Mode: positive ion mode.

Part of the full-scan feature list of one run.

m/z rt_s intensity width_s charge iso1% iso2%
241.882 908 3.5e1 4 - - -
559.348 908 3.3e1 11 - - -
447.233 908 3.2e1 9 - - -
114.020 908 2.8e1 31 - - -
523.467 908 2.1e1 4 - - -
542.185 908 1.6e1 8 - - -
510.469 908 3.6e1 5 - - -
554.386 908 2.9e1 4 - - -
621.559 908 1.6e1 3 - - -
100.967 909 2.6e1 3 - - -
632.556 909 2.1e1 4 - - -
535.457 909 1.7e1 5 - - -
112.973 909 1.5e1 3 - - -
590.529 909 3.7e1 9 - - -
454.411 909 1.4e1 5 - - -
564.509 910 4.1e1 13 - - -
618.549 910 3.1e1 11 1 64 -
539.161 910 2.8e1 4 - - -
574.502 910 2.7e1 6 - - -
602.527 910 2.4e1 5 - - -
223.984 910 5.8e1 13 - - -
608.566 910 4.2e1 9 - - -
514.505 910 1.9e1 7 - - -
688.614 910 1.5e1 7 - - -
110.023 911 7.2e1 51 - - -
536.486 911 4.9e1 5 - - -
515.324 911 4.0e1 10 - - -
550.502 911 4.9e1 18 - - -
566.529 911 3.9e1 5 - - -
592.551 911 3.7e1 4 - - -
468.411 911 1.9e1 4 - - -
465.222 911 1.5e1 7 - - -
507.242 912 5.8e1 9 - - -
165.995 912 4.4e1 3 - - -
512.476 912 3.4e1 9 - - -
453.763 912 3.3e1 12 - - -
634.577 912 2.9e1 7 - - -
154.977 912 2.8e1 3 - - -
103.966 912 2.1e1 6 - - -
664.622 912 2.0e1 4 - - -
295.881 912 1.6e1 5 - - -
137.970 912 1.4e1 5 - - -
601.369 912 1.3e1 5 - - -
144.984 912 6.0e1 13 - - -
496.459 912 4.0e1 7 - - -
620.566 912 3.7e1 8 - - -
138.981 912 3.5e1 7 - - -
494.781 912 2.5e1 7 - - -
644.565 912 2.3e1 3 - - -
582.561 912 2.1e1 5 - - -
645.555 912 1.8e1 6 - - -
927.156 912 1.8e1 4 - - -
649.369 912 1.5e1 5 - - -
505.425 912 1.4e1 5 - - -
505.212 913 3.8e1 4 - - -
498.479 913 2.6e1 5 - - -
111.977 913 2.6e1 10 - - -
686.611 913 1.5e1 10 - - -
580.540 913 4.6e1 3 - - -
610.573 913 3.7e1 4 - - -
602.517 913 2.8e1 6 - - -
100.964 913 2.7e1 18 - - -
266.116 913 2.3e1 4 - - -
186.976 914 8.0e1 21 - - -
594.561 914 3.7e1 9 - - -
554.531 914 3.5e1 11 - - -
646.595 914 2.9e1 6 - - -
648.600 914 2.7e1 6 - - -
296.118 914 2.2e1 4 - - -
611.186 914 1.6e1 4 - - -
522.476 914 4.6e1 3 1 42 -
631.351 914 1.5e1 3 - - -
101.969 914 1.5e1 4 - - -
617.530 914 1.4e1 5 - - -
581.540 915 1.9e1 8 - - -
113.969 915 6.3e1 14 - - -
599.380 915 5.2e1 5 - - -
142.991 915 4.8e1 15 - - -
117.964 915 2.7e1 6 - - -
630.544 915 2.6e1 8 - - -
603.365 915 2.0e1 4 - - -
507.442 915 1.6e1 4 - - -
800.486 915 1.6e1 6 - - -
115.970 916 6.9e1 33 - - -
536.481 916 6.4e1 13 - - -
427.279 916 5.4e1 4 - - -
524.490 916 4.5e1 3 - - -
574.492 916 3.7e1 11 - - -
662.610 916 2.3e1 12 - - -
178.989 916 1.9e1 7 - - -
688.626 916 1.7e1 5 - - -
508.246 916 1.4e1 3 - - -
548.483 916 6.1e1 10 - - -
552.507 916 5.2e1 7 - - -
536.492 916 4.6e1 5 - - -
540.513 916 4.2e1 11 - - -
101.014 916 4.0e1 28 - - -
576.497 916 3.9e1 3 - - -
245.874 916 3.7e1 6 - - -
585.351 916 2.0e1 3 - - -
606.559 917 4.1e1 12 - - -
158.963 917 3.8e1 14 - - -
520.451 917 3.5e1 8 - - -
636.601 917 3.0e1 16 - - -
579.518 917 1.8e1 5 - - -
575.482 917 1.7e1 8 - - -
596.582 917 4.8e1 3 - - -
508.461 917 4.3e1 8 - - -
505.218 917 3.3e1 4 - - -
156.993 917 2.9e1 13 - - -
532.450 917 2.7e1 5 - - -
658.582 917 2.5e1 4 - - -
591.529 917 2.3e1 6 - - -
527.498 917 2.3e1 4 - - -
338.323 917 2.1e1 8 - - -
589.519 917 1.9e1 5 - - -
393.186 918 7.4e1 4 - - -
578.527 918 5.1e1 8 - - -
284.902 918 4.1e1 5 - - -
973.471 918 3.0e1 5 - - -
927.174 918 2.0e1 6 - - -
559.346 918 1.7e1 3 - - -
493.422 918 1.3e1 4 - - -
615.211 918 6.7e1 5 - - -
559.104 918 6.0e1 4 - - -
510.474 918 5.2e1 7 - - -
526.503 918 3.2e1 9 - - -
371.088 918 3.2e1 4 - - -
829.460 918 3.0e1 5 - - -
546.466 918 2.8e1 5 - - -
799.464 918 2.6e1 6 - - -
484.458 918 2.5e1 15 - - -
968.507 918 1.9e1 3 - - -
528.517 918 1.6e1 9 - - -
101.973 918 1.6e1 11 - - -
559.094 919 7.0e1 4 1 51 -
620.554 919 3.9e1 7 - - -
634.573 919 3.0e1 8 - - -
572.484 919 2.8e1 5 - - -
463.279 919 2.4e1 3 - - -
447.236 919 2.4e1 4 - - -
423.293 919 6.0e1 3 - - -
566.533 919 5.1e1 6 - - -
506.438 919 3.7e1 13 - - -
602.512 919 3.6e1 3 - - -
871.408 919 2.1e1 5 - - -
100.017 920 6.7e1 39 - - -
496.458 920 3.2e1 5 - - -
609.554 920 2.4e1 3 - - -
243.879 920 6.4e1 24 - - -
828.462 920 6.2e1 6 - - -
146.983 920 2.9e1 7 - - -
664.606 920 2.5e1 4 - - -
597.580 920 2.2e1 5 - - -
223.984 921 5.6e1 15 - - -
576.506 921 4.2e1 5 - - -
581.545 921 3.7e1 3 - - -
523.479 921 1.7e1 4 - - -
494.785 921 1.7e1 6 - - -
145.957 921 5.7e1 12 - - -
588.511 921 3.7e1 15 - - -
541.517 921 2.3e1 13 - - -
614.529 921 2.1e1 4 - - -
554.389 921 1.7e1 5 - - -
569.542 921 1.5e1 3 - - -
427.278 922 7.2e1 5 - - -
241.879 922 3.7e1 14 - - -
621.584 922 2.5e1 4 - - -
580.545 922 6.1e1 4 - - -
522.466 922 4.9e1 4 - - -
508.451 922 4.1e1 9 - - -
630.549 922 3.7e1 7 - - -
551.493 922 3.2e1 8 - - -
567.539 922 3.1e1 5 - - -
482.447 922 2.2e1 5 - - -
656.553 922 2.2e1 6 - - -
594.553 923 5.0e1 5 - - -
593.531 923 3.2e1 4 - - -
468.424 923 1.9e1 6 - - -
136.023 923 1.4e1 4 - - -
496.453 923 3.8e1 6 - - -
676.617 923 2.7e1 13 - - -
628.546 924 2.6e1 4 - - -
618.548 924 4.5e1 17 - - -
101.512 924 3.7e1 16 - - -
539.508 924 2.6e1 8 - - -
715.151 924 2.4e1 11 - - -
465.233 924 1.4e1 6 - - -
733.395 925 4.6e1 6 - - -
648.597 925 4.1e1 8 - - -
561.491 925 2.4e1 3 - - -
547.462 925 1.8e1 3 - - -
113.971 925 5.0e1 5 - - -
142.993 925 4.4e1 8 - - -
636.592 925 3.2e1 7 - - -
589.517 925 2.0e1 5 - - -
556.534 925 1.7e1 5 - - -
497.439 925 1.6e1 4 - - -
827.414 925 1.4e1 3 - - -
550.502 926 6.9e1 5 - - -
608.562 926 4.5e1 6 - - -
525.492 926 3.1e1 7 - - -
245.876 926 2.8e1 8 - - -
532.468 926 2.6e1 5 - - -
369.284 926 2.6e1 4 - - -
507.449 926 1.7e1 3 - - -
101.076 926 7.7e1 40 - - -
383.262 926 5.1e1 10 1 37 -
534.459 926 4.7e1 9 - - -
620.564 926 4.5e1 6 - - -
512.490 926 3.7e1 16 - - -
662.618 926 3.5e1 5 - - -
101.014 926 3.2e1 11 - - -
117.965 926 1.9e1 9 - - -
140.998 927 8.2e1 21 - - -
602.523 927 3.7e1 10 - - -
577.520 927 2.5e1 6 - - -
678.639 927 2.5e1 4 - - -
734.404 927 1.8e1 6 - - -
588.519 928 4.0e1 6 - - -
284.898 928 3.1e1 4 - - -
619.568 928 2.4e1 4 - - -
690.649 928 2.0e1 4 - - -
536.488 928 5.9e1 6 - - -
634.575 928 4.8e1 6 - - -
567.533 928 3.6e1 7 - - -
565.519 928 2.9e1 6 - - -
561.478 928 2.4e1 7 - - -
575.497 928 1.9e1 4 - - -
524.484 929 5.6e1 7 - - -
622.578 929 4.5e1 5 - - -
505.225 929 2.8e1 12 - - -
482.454 929 2.1e1 5 - - -
504.417 929 1.6e1 4 - - -
156.996 929 1.5e1 5 - - -
112.974 929 1.4e1 6 - - -
554.530 929 5.1e1 11 - - -
549.482 929 2.9e1 5 - - -
137.970 929 1.7e1 12 - - -
550.493 930 7.2e1 2 - - -
610.574 930 4.2e1 4 - - -
660.592 930 3.5e1 9 - - -
520.458 930 3.2e1 9 - - -
563.493 930 3.1e1 4 - - -
284.907 930 2.9e1 3 - - -
577.509 930 2.8e1 3 - - -
583.561 930 2.2e1 11 - - -
591.519 930 2.2e1 4 - - -
566.527 930 5.3e1 9 - - -
144.986 930 5.2e1 3 - - -
604.539 930 5.0e1 11 - - -
548.484 930 4.8e1 5 - - -
632.554 930 4.5e1 6 - - -
560.480 930 4.1e1 8 - - -
498.463 930 3.6e1 6 - - -
646.582 930 3.3e1 13 - - -
630.558 930 2.9e1 6 - - -
621.572 930 2.7e1 17 - - -
537.480 930 2.7e1 3 - - -
623.589 930 2.4e1 6 - - -
442.302 931 5.9e1 3 1 26 -
495.267 931 4.6e1 3 - - -
628.520 931 3.1e1 6 - - -
484.461 931 2.8e1 8 - - -
595.553 931 2.4e1 5 - - -
599.375 931 2.3e1 4 - - -
651.624 931 1.9e1 3 - - -
113.520 931 1.4e1 8 - - -
113.968 931 4.7e1 16 - - -
463.276 931 4.5e1 3 - - -
574.496 931 4.0e1 11 - - -
715.142 931 2.3e1 5 - - -
499.473 931 1.8e1 3 - - -
594.560 932 5.9e1 13 - - -
590.524 932 5.4e1 3 - - -
606.557 932 5.0e1 12 - - -
568.531 932 4.4e1 4 - - -
146.981 932 3.1e1 13 - - -
663.601 932 2.2e1 5 - - -
631.548 932 2.2e1 4 - - -
584.487 932 1.9e1 7 - - -
509.458 932 1.7e1 3 - - -
576.514 932 6.1e1 15 - - -
103.962 932 1.9e1 11 - - -
521.453 932 1.8e1 3 - - -
592.541 933 5.8e1 5 1 53 -
223.987 933 4.9e1 7 - - -
534.471 933 4.8e1 7 - - -
539.502 933 3.2e1 4 - - -
674.601 933 2.8e1 6 - - -
558.463 933 2.2e1 3 - - -
511.466 933 2.1e1 5 - - -
604.531 933 5.4e1 4 - - -
581.544 933 2.5e1 6 - - -
688.630 933 1.9e1 6 - - -
603.528 934 2.5e1 5 - - -
589.527 934 2.3e1 9 - - -
492.427 934 2.2e1 5 - - -
571.437 934 1.5e1 3 - - -
608.567 934 4.8e1 5 - - -
498.472 934 2.7e1 4 - - -
598.595 934 2.1e1 4 - - -
522.468 935 5.8e1 8 - - -
144.983 935 5.7e1 13 - - -
548.478 935 5.2e1 4 - - -
526.503 935 4.5e1 13 - - -
145.957 935 4.2e1 9 - - -
496.458 935 3.8e1 4 - - -
658.578 935 2.7e1 7 - - -
535.472 935 2.0e1 6 - - -
580.537 935 6.7e1 7 - - -
633.376 935 5.3e1 4 - - -
471.301 935 2.2e1 5 - - -
527.513 935 2.0e1 6 - - -
102.133 935 1.3e1 3 - - -
579.531 936 3.3e1 6 - - -
605.554 936 3.3e1 4 - - -
676.631 936 2.9e1 8 - - -
642.561 936 2.6e1 4 - - -
537.484 936 2.4e1 2 - - -
467.246 936 1.8e1 6 - - -
928.154 936 1.4e1 4 - - -
550.493 936 6.8e1 6 1 51 -
594.550 936 5.2e1 5 - - -
338.326 936 5.2e1 5 - - -
620.568 936 4.7e1 6 - - -
648.586 936 4.5e1 9 1 55 -
317.200 936 3.1e1 4 - - -
156.994 936 1.5e1 5 - - -
648.596 937 5.6e1 5 - - -
596.569 937 4.9e1 5 - - -
588.512 937 4.8e1 9 - - -
636.592 937 4.2e1 9 - - -
652.611 937 3.2e1 6 - - -
451.256 937 2.1e1 4 - - -
611.598 937 1.9e1 4 - - -
632.571 937 4.6e1 25 - - -
546.465 937 4.1e1 6 - - -
662.599 937 3.6e1 3 - - -
605.543 937 3.1e1 5 - - -
670.580 937 2.1e1 6 - - -
562.496 938 6.2e1 29 - - -
635.591 938 3.4e1 7 - - -
498.479 938 3.1e1 5 - - -
668.573 938 2.5e1 3 - - -
561.462 938 2.0e1 5 - - -
506.441 938 1.9e1 3 - - -
494.780 938 1.6e1 6 - - -
576.504 938 6.9e1 4 - - -
554.526 938 5.5e1 6 - - -
548.483 938 5.3e1 5 - - -
534.463 938 4.8e1 5 - - -
496.453 938 4.6e1 9 - - -
101.012 938 2.6e1 7 - - -
939.530 938 2.4e1 3 - - -
453.768 938 2.2e1 7 - - -
578.518 939 7.7e1 5 - - -
536.491 939 6.5e1 12 - - -
610.583 939 4.5e1 3 - - -
549.478 939 3.1e1 5 - - -
158.967 939 3.0e1 3 - - -
628.539 939 2.6e1 9 - - -
163.992 939 1.8e1 7 - - -
578.529 939 7.9e1 8 - - -
624.605 939 4.5e1 4 - - -
560.483 939 4.2e1 6 - - -
650.613 939 3.7e1 8 - - -
526.499 939 3.6e1 6 - - -
614.529 939 3.2e1 5 - - -
526.493 940 4.6e1 6 - - -
644.567 940 3.6e1 18 - - -
609.570 940 2.9e1 3 - - -
563.487 940 2.8e1 4 - - -
138.982 940 2.4e1 7 - - -
441.269 940 2.1e1 6 - - -
102.132 940 1.4e1 5 - - -
182.965 940 7.5e1 4 - - -
536.480 940 6.4e1 11 - - -
568.541 940 6.0e1 2 - - -
510.469 940 5.5e1 18 - - -
932.557 940 3.4e1 8 - - -
165.992 940 2.8e1 5 - - -
484.461 940 2.3e1 4 - - -
483.440 940 1.4e1 5 - - -
689.628 940 1.4e1 5 - - -
938.511 941 6.4e1 13 - - -
186.976 941 6.4e1 4 - - -
406.309 941 4.4e1 8 - - -
577.513 941 3.8e1 10 - - -
700.618 941 2.8e1 6 - - -
561.485 941 2.3e1 6 - - -
571.363 941 6.6e1 4 - - -
662.608 941 3.8e1 4 - - -
642.552 941 2.4e1 6 1 67 -
427.274 941 2.1e1 4 - - -
513.485 941 1.7e1 6 - - -
185.118 941 1.5e1 7 - - -
604.543 942 6.2e1 5 - - -
638.602 942 4.8e1 3 - - -
574.495 942 4.5e1 13 - - -
